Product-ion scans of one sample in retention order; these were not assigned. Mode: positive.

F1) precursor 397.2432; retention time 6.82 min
131.083 ... 117
187.154 ... 97
200.111 ... 78
203.025 ... 81
209.076 ... 77
261.155 ... 77
302.195 ... 88
327.224 ... 92
329.242 ... 999
330.246 ... 267

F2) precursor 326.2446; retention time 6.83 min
121.101 ... 577
173.106 ... 461
175.147 ... 823
187.143 ... 649
205.157 ... 532
231.204 ... 474
285.274 ... 428
289.246 ... 480
308.227 ... 999
324.202 ... 551

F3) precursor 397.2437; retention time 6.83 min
147.121 ... 91
175.149 ... 77
181.118 ... 77
225.058 ... 77
241.189 ... 110
267.215 ... 80
301.135 ... 82
329.243 ... 999
330.248 ... 245
377.225 ... 82

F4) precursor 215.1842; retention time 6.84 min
147.116 ... 118
159.115 ... 92
164.101 ... 244
168.058 ... 85
172.088 ... 82
173.107 ... 999
175.152 ... 87
182.115 ... 365
185.116 ... 143
191.116 ... 118

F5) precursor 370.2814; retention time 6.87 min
121.097 ... 93
147.117 ... 100
209.096 ... 119
210.108 ... 101
325.212 ... 114
327.229 ... 182
329.244 ... 999
330.249 ... 245
339.203 ... 91
368.264 ... 110

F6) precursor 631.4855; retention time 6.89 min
288.923 ... 118
325.213 ... 819
326.218 ... 323
327.230 ... 513
329.210 ... 262
329.242 ... 999
342.227 ... 93
433.287 ... 93
448.359 ... 88
585.318 ... 96

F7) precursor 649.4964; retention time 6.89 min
227.183 ... 85
325.216 ... 187
327.231 ... 121
330.249 ... 82
331.223 ... 199
341.202 ... 94
343.224 ... 999
344.226 ... 443
345.215 ... 118
356.260 ... 115

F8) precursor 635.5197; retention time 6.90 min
325.209 ... 149
326.214 ... 130
327.235 ... 244
328.229 ... 105
329.204 ... 108
329.241 ... 999
330.246 ... 394
331.249 ... 260
341.204 ... 139
359.215 ... 133

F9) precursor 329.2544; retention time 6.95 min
148.088 ... 112
182.102 ... 108
215.178 ... 108
237.930 ... 123
246.101 ... 106
259.014 ... 119
269.243 ... 110
286.314 ... 125
326.217 ... 288
327.227 ... 999

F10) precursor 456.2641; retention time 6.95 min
187.032 ... 788
214.052 ... 788
271.235 ... 929
315.182 ... 745
343.230 ... 985
344.240 ... 760
358.687 ... 858
359.150 ... 816
359.215 ... 999
382.353 ... 788

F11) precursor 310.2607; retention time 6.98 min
107.081 ... 369
135.115 ... 416
142.076 ... 409
145.098 ... 966
157.104 ... 443
158.105 ... 529
173.130 ... 570
187.157 ... 362
269.223 ... 999
290.255 ... 382

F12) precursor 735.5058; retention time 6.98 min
257.185 ... 122
311.223 ... 177
329.206 ... 118
341.201 ... 163
343.223 ... 999
344.228 ... 236
415.243 ... 380
416.247 ... 218
432.274 ... 149
509.337 ... 113

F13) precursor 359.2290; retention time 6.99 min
195.095 ... 129
231.136 ... 286
284.187 ... 119
301.174 ... 234
312.169 ... 132
313.176 ... 999
314.180 ... 278
341.207 ... 208
342.215 ... 185
357.200 ... 125

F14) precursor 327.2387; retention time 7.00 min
122.065 ... 175
160.112 ... 210
183.130 ... 179
197.133 ... 337
256.143 ... 200
269.233 ... 193
286.092 ... 203
307.185 ... 210
314.152 ... 186
325.214 ... 999

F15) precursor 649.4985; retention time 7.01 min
283.202 ... 68
311.199 ... 66
325.214 ... 162
327.227 ... 411
328.233 ... 150
329.240 ... 68
330.205 ... 113
330.244 ... 100
343.224 ... 999
344.224 ... 188

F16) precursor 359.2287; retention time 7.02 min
231.124 ... 128
284.173 ... 120
288.921 ... 209
313.178 ... 999
314.178 ... 320
315.194 ... 120
330.175 ... 120
341.210 ... 163
342.220 ... 194
357.200 ... 190

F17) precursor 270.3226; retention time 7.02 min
119.083 ... 791
121.097 ... 673
131.083 ... 770
145.098 ... 687
157.100 ... 826
171.114 ... 638
175.147 ... 576
185.129 ... 999
213.164 ... 590
227.174 ... 763

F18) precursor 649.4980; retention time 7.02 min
313.179 ... 205
327.225 ... 514
328.233 ... 97
329.243 ... 322
331.224 ... 128
332.227 ... 100
341.211 ... 195
343.223 ... 999
344.225 ... 428
360.227 ... 98

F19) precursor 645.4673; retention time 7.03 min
195.098 ... 104
309.182 ... 301
310.194 ... 132
325.213 ... 303
327.228 ... 594
328.236 ... 133
341.207 ... 334
342.211 ... 150
343.225 ... 999
344.225 ... 265

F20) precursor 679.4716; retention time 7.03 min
115.068 ... 102
231.138 ... 116
235.133 ... 121
296.208 ... 135
313.220 ... 114
341.204 ... 185
343.220 ... 272
359.217 ... 999
360.221 ... 331
363.153 ... 121

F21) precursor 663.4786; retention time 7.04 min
325.213 ... 107
327.229 ... 131
341.206 ... 265
342.211 ... 111
343.223 ... 999
344.227 ... 348
357.237 ... 95
359.218 ... 413
360.223 ... 126
661.438 ... 198

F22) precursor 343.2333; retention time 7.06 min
198.140 ... 46
257.146 ... 62
283.200 ... 58
288.180 ... 46
324.193 ... 86
325.208 ... 113
326.218 ... 49
332.212 ... 47
341.207 ... 999
341.258 ... 126

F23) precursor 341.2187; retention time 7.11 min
121.915 ... 400
195.140 ... 400
240.232 ... 444
250.139 ... 999
283.201 ... 503
298.206 ... 414
312.198 ... 400
313.186 ... 444
339.218 ... 503
339.299 ... 437

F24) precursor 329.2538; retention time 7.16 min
147.126 ... 118
149.091 ... 114
161.141 ... 109
242.158 ... 133
250.911 ... 137
257.184 ... 109
283.204 ... 109
288.312 ... 114
313.256 ... 109
327.229 ... 999

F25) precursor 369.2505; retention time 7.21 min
137.026 ... 375
257.185 ... 318
300.954 ... 325
304.052 ... 407
304.164 ... 458
324.666 ... 337
327.232 ... 586
329.157 ... 325
329.240 ... 999
351.276 ... 363

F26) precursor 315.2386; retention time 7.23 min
149.020 ... 825
157.014 ... 724
160.119 ... 738
163.186 ... 738
168.980 ... 738
197.133 ... 738
227.120 ... 999
256.137 ... 897
293.015 ... 868
313.188 ... 767

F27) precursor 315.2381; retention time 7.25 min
134.977 ... 966
153.118 ... 851
163.148 ... 949
232.127 ... 851
233.113 ... 934
246.032 ... 982
253.218 ... 999
258.282 ... 851
265.169 ... 900
275.163 ... 884

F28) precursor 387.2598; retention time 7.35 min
140.914 ... 528
242.108 ... 548
291.143 ... 586
317.973 ... 653
327.229 ... 807
341.174 ... 605
343.667 ... 567
353.204 ... 865
357.244 ... 624
385.231 ... 999

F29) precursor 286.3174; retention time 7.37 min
111.118 ... 574
130.071 ... 595
154.896 ... 680
161.098 ... 606
163.148 ... 680
169.107 ... 606
199.155 ... 595
265.140 ... 648
269.223 ... 797
284.330 ... 999

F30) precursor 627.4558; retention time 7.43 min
134.159 ... 40
325.214 ... 999
325.276 ... 59
326.216 ... 364
327.231 ... 131
351.180 ... 43
356.903 ... 35
448.207 ... 37
532.890 ... 35
542.782 ... 37

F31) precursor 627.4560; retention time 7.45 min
235.126 ... 146
263.160 ... 91
273.933 ... 106
292.225 ... 83
325.213 ... 999
326.214 ... 261
327.217 ... 114
479.291 ... 91
557.845 ... 91
625.443 ... 146

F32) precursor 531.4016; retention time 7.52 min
221.107 ... 722
298.911 ... 529
325.204 ... 638
327.142 ... 626
345.234 ... 830
350.163 ... 626
479.293 ... 999
484.832 ... 601
513.330 ... 542
514.364 ... 566

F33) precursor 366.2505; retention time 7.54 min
180.955 ... 71
192.115 ... 77
253.110 ... 74
298.302 ... 68
322.700 ... 83
325.089 ... 80
325.211 ... 999
326.215 ... 177
327.217 ... 67
337.687 ... 81

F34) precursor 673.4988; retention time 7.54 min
182.092 ... 108
311.231 ... 103
325.204 ... 176
369.236 ... 441
371.217 ... 137
371.255 ... 999
372.257 ... 268
373.239 ... 134
373.266 ... 191
618.866 ... 120

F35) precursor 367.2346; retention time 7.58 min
226.024 ... 542
242.164 ... 542
297.135 ... 495
309.216 ... 789
320.898 ... 542
325.211 ... 999
326.222 ... 761
336.181 ... 523
350.167 ... 523
365.272 ... 571

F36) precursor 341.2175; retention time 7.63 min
135.051 ... 395
135.079 ... 395
142.074 ... 403
151.144 ... 403
192.994 ... 411
243.157 ... 426
247.117 ... 480
278.126 ... 457
313.172 ... 480
339.288 ... 999

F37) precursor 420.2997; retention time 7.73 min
147.119 ... 691
219.097 ... 679
228.149 ... 858
236.150 ... 691
250.171 ... 704
286.891 ... 717
325.218 ... 999
340.349 ... 679
351.293 ... 691
376.260 ... 781

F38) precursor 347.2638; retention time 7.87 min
198.956 ... 838
227.003 ... 693
267.163 ... 838
282.899 ... 741
283.978 ... 725
291.157 ... 805
305.189 ... 999
322.893 ... 789
331.233 ... 741
345.232 ... 805

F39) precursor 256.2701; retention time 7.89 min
102.091 ... 716
111.116 ... 850
135.051 ... 999
184.953 ... 656
208.958 ... 671
212.086 ... 671
216.925 ... 984
219.040 ... 984
237.102 ... 716
239.141 ... 910

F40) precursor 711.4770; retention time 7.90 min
147.080 ... 68
323.155 ... 70
357.211 ... 68
365.196 ... 74
367.224 ... 999
368.222 ... 287
369.230 ... 165
501.294 ... 68
709.444 ... 73
709.599 ... 69

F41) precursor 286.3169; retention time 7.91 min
133.099 ... 596
159.115 ... 543
185.125 ... 496
187.144 ... 514
203.145 ... 485
206.086 ... 438
211.148 ... 502
229.155 ... 490
241.187 ... 479
267.210 ... 999

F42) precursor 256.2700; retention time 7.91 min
141.061 ... 859
175.936 ... 859
180.974 ... 928
188.975 ... 876
192.176 ... 999
195.911 ... 911
197.964 ... 859
223.125 ... 894
231.049 ... 928
236.943 ... 928

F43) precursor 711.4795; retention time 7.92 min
183.114 ... 55
367.223 ... 999
368.226 ... 216
369.228 ... 74
371.255 ... 87
374.209 ... 55
382.922 ... 56
408.252 ... 106
413.269 ... 71
709.437 ... 77

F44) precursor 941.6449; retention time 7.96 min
158.963 ... 356
276.201 ... 356
405.124 ... 383
441.922 ... 465
520.808 ... 376
579.167 ... 356
659.360 ... 609
685.372 ... 999
686.367 ... 465
752.747 ... 356

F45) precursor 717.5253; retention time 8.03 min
109.101 ... 99
211.107 ... 99
325.214 ... 246
327.230 ... 141
341.178 ... 99
347.290 ... 101
371.257 ... 136
415.281 ... 999
416.285 ... 373
713.458 ... 125

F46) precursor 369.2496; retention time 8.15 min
159.114 ... 138
256.988 ... 183
291.199 ... 143
308.209 ... 148
311.235 ... 253
325.222 ... 170
326.205 ... 160
327.234 ... 143
349.702 ... 153
367.222 ... 999

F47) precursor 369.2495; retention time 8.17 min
157.099 ... 80
199.114 ... 109
265.196 ... 104
288.927 ... 90
290.184 ... 94
301.138 ... 94
302.889 ... 101
329.230 ... 80
349.229 ... 89
367.227 ... 999

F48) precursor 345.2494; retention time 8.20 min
122.979 ... 288
160.084 ... 298
176.911 ... 273
219.058 ... 283
247.167 ... 263
257.043 ... 263
301.201 ... 293
320.901 ... 263
335.672 ... 263
343.225 ... 999

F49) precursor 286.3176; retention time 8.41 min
123.112 ... 491
141.072 ... 652
173.124 ... 483
189.161 ... 483
193.157 ... 457
220.931 ... 999
222.141 ... 593
228.189 ... 533
231.214 ... 449
284.290 ... 576

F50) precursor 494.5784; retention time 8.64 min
205.081 ... 830
270.335 ... 937
288.922 ... 999
342.201 ... 906
350.885 ... 784
359.095 ... 891
437.282 ... 968
451.805 ... 922
492.298 ... 922
492.811 ... 953

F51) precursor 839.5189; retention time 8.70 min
226.946 ... 586
301.212 ... 243
429.306 ... 216
519.786 ... 212
579.250 ... 212
583.255 ... 999
584.254 ... 409
617.505 ... 328
661.615 ... 228
755.223 ... 216

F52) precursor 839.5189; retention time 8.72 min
147.109 ... 175
230.988 ... 185
285.218 ... 171
329.020 ... 181
461.190 ... 171
466.528 ... 228
497.305 ... 171
583.252 ... 999
584.256 ... 280
837.546 ... 244

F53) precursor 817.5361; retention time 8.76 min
230.999 ... 293
311.287 ... 239
313.269 ... 511
346.145 ... 205
353.270 ... 252
354.271 ... 289
539.280 ... 289
577.541 ... 259
591.492 ... 999
593.504 ... 299

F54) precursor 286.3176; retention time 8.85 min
121.095 ... 509
135.114 ... 584
161.133 ... 500
173.135 ... 500
176.218 ... 519
187.150 ... 490
200.154 ... 603
201.189 ... 509
218.940 ... 500
271.244 ... 999

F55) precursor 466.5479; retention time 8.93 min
135.048 ... 606
147.109 ... 606
199.068 ... 727
250.032 ... 863
272.929 ... 636
349.236 ... 772
369.247 ... 954
425.141 ... 606
438.014 ... 606
447.376 ... 999

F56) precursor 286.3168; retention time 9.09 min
130.126 ... 70
147.113 ... 97
149.130 ... 65
159.113 ... 62
209.188 ... 283
220.936 ... 58
235.978 ... 81
261.101 ... 60
268.297 ... 53
284.293 ... 999

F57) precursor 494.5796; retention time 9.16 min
207.147 ... 481
226.948 ... 972
242.282 ... 590
287.944 ... 463
288.921 ... 717
315.191 ... 436
348.913 ... 454
356.899 ... 463
424.893 ... 999
478.704 ... 554

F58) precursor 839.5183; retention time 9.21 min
226.948 ... 684
270.995 ... 319
339.293 ... 314
430.907 ... 421
583.249 ... 999
584.251 ... 847
617.517 ... 304
702.862 ... 309
738.793 ... 335
837.581 ... 350

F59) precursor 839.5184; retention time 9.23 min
226.955 ... 221
270.980 ... 279
430.912 ... 233
583.248 ... 999
584.260 ... 602
585.244 ... 248
617.505 ... 520
702.871 ... 207
836.630 ... 224
837.523 ... 202

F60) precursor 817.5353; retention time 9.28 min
226.948 ... 314
339.283 ... 332
353.268 ... 411
354.267 ... 270
402.117 ... 202
492.130 ... 202
539.290 ... 260
591.495 ... 999
592.503 ... 303
593.524 ... 220

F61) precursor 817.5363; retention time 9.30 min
248.995 ... 192
313.269 ... 389
339.282 ... 209
353.265 ... 267
445.285 ... 145
539.284 ... 216
591.494 ... 999
592.496 ... 293
593.491 ... 401
815.511 ... 150

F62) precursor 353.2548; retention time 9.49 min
121.097 ... 699
123.961 ... 757
187.880 ... 771
233.086 ... 670
288.923 ... 656
313.284 ... 728
313.308 ... 885
316.719 ... 771
331.304 ... 999
349.222 ... 742

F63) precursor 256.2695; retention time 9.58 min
133.970 ... 820
139.086 ... 982
139.987 ... 999
192.080 ... 945
215.888 ... 624
238.258 ... 803

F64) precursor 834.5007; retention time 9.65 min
218.914 ... 341
226.949 ... 999
264.971 ... 354
413.261 ... 348
534.768 ... 379
566.757 ... 379
583.243 ... 683
584.267 ... 557
596.233 ... 386
634.883 ... 367

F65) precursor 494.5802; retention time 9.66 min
90.972 ... 326
226.950 ... 999
240.995 ... 339
243.284 ... 457
270.315 ... 431
272.322 ... 339
288.923 ... 659
385.287 ... 339
492.556 ... 424
492.771 ... 353

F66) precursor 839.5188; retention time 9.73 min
158.965 ... 404
220.938 ... 226
226.951 ... 444
301.206 ... 335
566.890 ... 365
583.249 ... 999
584.254 ... 469
617.507 ... 555
702.861 ... 226
837.554 ... 212

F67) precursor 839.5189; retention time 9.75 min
226.951 ... 409
583.252 ... 999
584.261 ... 272
586.253 ... 170
605.289 ... 170
617.508 ... 179
618.520 ... 191
705.867 ... 156
837.456 ... 165
837.579 ... 156

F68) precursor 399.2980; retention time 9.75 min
106.916 ... 925
153.989 ... 597
197.130 ... 597
212.005 ... 746
288.235 ... 597
358.228 ... 597
382.409 ... 731
396.458 ... 507
397.293 ... 999
397.326 ... 656

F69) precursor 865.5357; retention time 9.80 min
135.083 ... 280
184.069 ... 578
226.948 ... 590
242.925 ... 327
327.225 ... 561
583.248 ... 999
584.250 ... 549
609.266 ... 695
694.227 ... 286
833.515 ... 315

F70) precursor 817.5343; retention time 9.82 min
158.963 ... 263
212.978 ... 194
226.950 ... 228
313.277 ... 661
353.267 ... 365
539.280 ... 624
591.492 ... 999
592.496 ... 303
593.492 ... 215
813.488 ... 228

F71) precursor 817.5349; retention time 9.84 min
226.953 ... 200
230.987 ... 228
313.272 ... 379
341.057 ... 200
353.264 ... 284
354.283 ... 234
539.286 ... 213
579.275 ... 222
591.499 ... 999
592.503 ... 389

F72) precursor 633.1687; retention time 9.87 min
158.961 ... 455
189.123 ... 176
226.949 ... 939
294.940 ... 386
362.926 ... 999
363.935 ... 214
498.889 ... 314
538.802 ... 173
631.439 ... 188
631.492 ... 204

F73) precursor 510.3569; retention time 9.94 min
193.118 ... 128
239.246 ... 141
306.896 ... 205
329.262 ... 130
358.672 ... 130
444.851 ... 130
497.891 ... 126
499.856 ... 124
507.880 ... 126
508.577 ... 999

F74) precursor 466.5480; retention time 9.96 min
184.885 ... 509
240.269 ... 911
242.283 ... 970
270.308 ... 999
329.235 ... 774
352.827 ... 794
362.171 ... 549
384.676 ... 578
397.226 ... 725
464.259 ... 617

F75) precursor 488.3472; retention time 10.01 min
276.926 ... 449
288.924 ... 999
294.940 ... 539
427.211 ... 438
443.841 ... 505
470.954 ... 427
471.779 ... 516
477.864 ... 539
485.855 ... 595
486.352 ... 786

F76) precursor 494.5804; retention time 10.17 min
133.087 ... 392
158.962 ... 612
226.949 ... 803
241.270 ... 363
242.284 ... 838
270.311 ... 803
318.798 ... 345
356.900 ... 333
454.325 ... 547
492.549 ... 999

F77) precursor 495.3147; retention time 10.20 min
226.950 ... 999
242.285 ... 813
270.310 ... 250
290.245 ... 209
362.931 ... 364
447.757 ... 215
461.785 ... 218
471.798 ... 199
492.552 ... 291
493.550 ... 253

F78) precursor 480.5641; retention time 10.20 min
166.999 ... 495
228.230 ... 478
242.285 ... 389
256.261 ... 999
256.293 ... 513
257.266 ... 362
327.888 ... 389
413.258 ... 769
421.351 ... 415
442.295 ... 415

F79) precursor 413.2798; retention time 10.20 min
157.888 ... 291
251.157 ... 291
301.143 ... 317
371.162 ... 298
388.826 ... 311
410.470 ... 999
411.268 ... 238
411.311 ... 238
411.345 ... 278
411.476 ... 688

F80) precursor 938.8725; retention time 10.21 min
259.166 ... 69
264.900 ... 78
270.983 ... 69
330.249 ... 72
375.222 ... 65
430.915 ... 105
466.532 ... 999
467.537 ... 289
468.547 ... 80
634.879 ... 62

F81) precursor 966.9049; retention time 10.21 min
289.926 ... 65
382.155 ... 72
430.909 ... 81
492.538 ... 97
493.541 ... 138
494.565 ... 999
495.298 ... 337
495.569 ... 377
496.305 ... 229
496.567 ... 65

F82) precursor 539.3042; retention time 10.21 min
97.027 ... 92
256.303 ... 94
295.046 ... 100
331.919 ... 109
478.538 ... 117
492.532 ... 102
495.300 ... 999
496.300 ... 694
536.610 ... 124
537.617 ... 109

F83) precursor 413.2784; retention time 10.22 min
172.118 ... 202
173.004 ... 247
301.140 ... 591
327.866 ... 220
337.146 ... 261
380.779 ... 197
389.198 ... 279
410.470 ... 999
411.308 ... 312
411.472 ... 458

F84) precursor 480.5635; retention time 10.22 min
214.213 ... 420
216.919 ... 282
256.268 ... 318
256.298 ... 384
263.836 ... 282
271.316 ... 456
413.262 ... 999
414.267 ... 586
437.144 ... 290
441.291 ... 384

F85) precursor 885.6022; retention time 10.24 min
226.949 ... 299
413.261 ... 172
415.265 ... 138
430.908 ... 140
442.868 ... 123
494.561 ... 999
495.567 ... 490
496.300 ... 178
566.883 ... 123
710.750 ... 117

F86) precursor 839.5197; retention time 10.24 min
226.952 ... 437
341.053 ... 270
430.910 ... 501
452.387 ... 291
566.887 ... 469
583.251 ... 999
584.263 ... 284
617.510 ... 544
634.870 ... 430
837.570 ... 299

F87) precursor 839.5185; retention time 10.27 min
226.952 ... 736
270.985 ... 204
379.276 ... 235
413.276 ... 375
430.909 ... 258
583.250 ... 999
584.256 ... 336
617.502 ... 297
634.880 ... 356
702.855 ... 258

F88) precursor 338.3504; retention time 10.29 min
107.085 ... 999
111.120 ... 527
135.115 ... 590
149.132 ... 536
163.144 ... 563
170.149 ... 718
303.304 ... 927
311.188 ... 509
321.309 ... 772
322.317 ... 618

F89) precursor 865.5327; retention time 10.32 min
203.073 ... 212
226.950 ... 903
301.217 ... 240
329.022 ... 264
389.850 ... 252
583.251 ... 575
584.241 ... 511
592.795 ... 276
609.261 ... 999
610.278 ... 420

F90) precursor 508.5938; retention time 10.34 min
216.913 ... 493
226.251 ... 735
227.946 ... 528
256.261 ... 493
260.799 ... 746
284.294 ... 562
306.895 ... 999
441.291 ... 493
451.784 ... 620
483.821 ... 493

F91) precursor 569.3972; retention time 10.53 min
158.966 ... 221
180.883 ... 242
226.951 ... 938
258.279 ... 246
294.934 ... 673
327.146 ... 221
331.817 ... 242
362.925 ... 999
430.912 ... 427
504.293 ... 230

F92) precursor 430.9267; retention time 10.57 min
158.962 ... 195
226.949 ... 999
227.949 ... 53
253.187 ... 67
294.937 ... 48
319.179 ... 51
320.868 ... 50
428.217 ... 54
429.279 ... 65
429.313 ... 105

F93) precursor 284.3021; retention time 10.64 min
96.092 ... 793
111.045 ... 749
200.977 ... 690
215.885 ... 734
216.916 ... 573
229.161 ... 587
243.906 ... 661
248.248 ... 632
282.224 ... 999
282.285 ... 837

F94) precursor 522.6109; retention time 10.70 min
252.771 ... 298
252.873 ... 511
283.268 ... 281
321.853 ... 415
388.846 ... 326
389.844 ... 354
454.843 ... 314
520.339 ... 292
520.587 ... 999
520.636 ... 404

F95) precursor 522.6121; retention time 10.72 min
184.886 ... 562
200.949 ... 409
205.203 ... 458
252.877 ... 458
270.317 ... 375
282.310 ... 437
317.913 ... 312
389.858 ... 513
451.368 ... 319
520.576 ... 999

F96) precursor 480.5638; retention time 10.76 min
158.958 ... 288
191.061 ... 293
191.848 ... 258
226.950 ... 343
242.279 ... 373
256.296 ... 507
298.275 ... 283
441.298 ... 999
442.300 ... 502
452.813 ... 278

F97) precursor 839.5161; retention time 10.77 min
158.967 ... 242
226.951 ... 999
341.039 ... 242
379.282 ... 239
430.916 ... 224
566.888 ... 338
583.252 ... 463
617.514 ... 505
634.876 ... 312
702.866 ... 247

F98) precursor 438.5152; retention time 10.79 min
106.951 ... 569
186.219 ... 535
214.249 ... 616
230.997 ... 732
242.286 ... 627
315.154 ... 999
322.858 ... 511
371.154 ... 999
377.288 ... 651
436.812 ... 627

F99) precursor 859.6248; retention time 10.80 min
158.964 ... 124
226.953 ... 169
438.507 ... 516
439.497 ... 144
441.298 ... 999
442.299 ... 261
569.394 ... 127
583.253 ... 140
609.262 ... 236
720.631 ... 125

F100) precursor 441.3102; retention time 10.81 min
214.248 ... 72
396.933 ... 37
403.951 ... 49
419.988 ... 39
438.273 ... 50
438.331 ... 41
438.501 ... 999
438.803 ... 61
439.167 ... 39
439.505 ... 518

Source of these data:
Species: Cyanobacteria
Acquired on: maXis
Study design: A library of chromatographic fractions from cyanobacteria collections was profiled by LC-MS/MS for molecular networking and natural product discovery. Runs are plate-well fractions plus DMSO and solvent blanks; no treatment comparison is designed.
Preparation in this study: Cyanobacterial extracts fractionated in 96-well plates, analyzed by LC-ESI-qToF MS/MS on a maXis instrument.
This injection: method: LC-ESI-qToF MS/MS, maXis
Title: Cyanobacteria
